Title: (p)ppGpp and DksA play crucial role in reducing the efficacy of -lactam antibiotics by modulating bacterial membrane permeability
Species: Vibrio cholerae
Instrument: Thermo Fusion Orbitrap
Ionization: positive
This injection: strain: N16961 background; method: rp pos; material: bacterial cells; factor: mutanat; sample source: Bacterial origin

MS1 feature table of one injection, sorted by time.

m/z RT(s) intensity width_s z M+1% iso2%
303.2894 573 1.0e4 12 - - -
129.0911 573 6.7e3 14 - - -
201.1250 575 3.5e4 12 - - -
325.2715 575 2.1e4 11 - - -
823.4828 575 1.7e4 32 1 76 -
155.0679 575 1.7e4 69 - - -
845.4641 575 1.4e4 21 1 69 -
496.4208 575 1.3e4 12 - - -
790.4462 575 1.2e4 18 - - -
339.2894 575 1.1e4 11 - - -
371.1628 575 1.1e4 32 - - -
479.3944 575 9.5e3 7 - - -
121.1013 575 9.2e3 12 - - -
293.1356 575 8.9e3 7 - - -
154.9647 575 7.5e3 12 - - -
141.1275 575 6.9e3 19 - - -
407.3014 577 3.6e4 12 - - -
170.0965 577 3.5e4 11 - - -
379.2820 577 3.4e4 14 - - -
267.1569 577 3.1e4 14 - - -
765.4654 577 3.0e4 37 - - -
271.1304 577 2.3e4 12 - - -
792.4844 577 1.4e4 30 - - -
205.1224 577 1.1e4 11 - - -
193.1223 577 1.1e4 14 - - -
144.0656 577 1.0e4 89 - - -
818.4457 577 9.2e3 21 - - -
808.4161 577 8.8e3 14 - - -
762.4977 577 6.2e3 12 - - -
100.1122 577 5.9e3 9 - - -
201.1274 579 2.5e4 7 - - -
69.0700 579 1.4e4 309 - - -
141.0911 579 1.3e4 21 - - -
357.1471 579 1.3e4 30 - - -
828.4007 580 9.7e3 16 - - -
203.1406 582 3.3e4 11 - - -
207.1378 582 1.6e4 14 - - -
189.1274 582 1.2e4 9 - - -
251.1616 582 1.1e4 16 - - -
370.7531 582 7.4e3 11 - - -
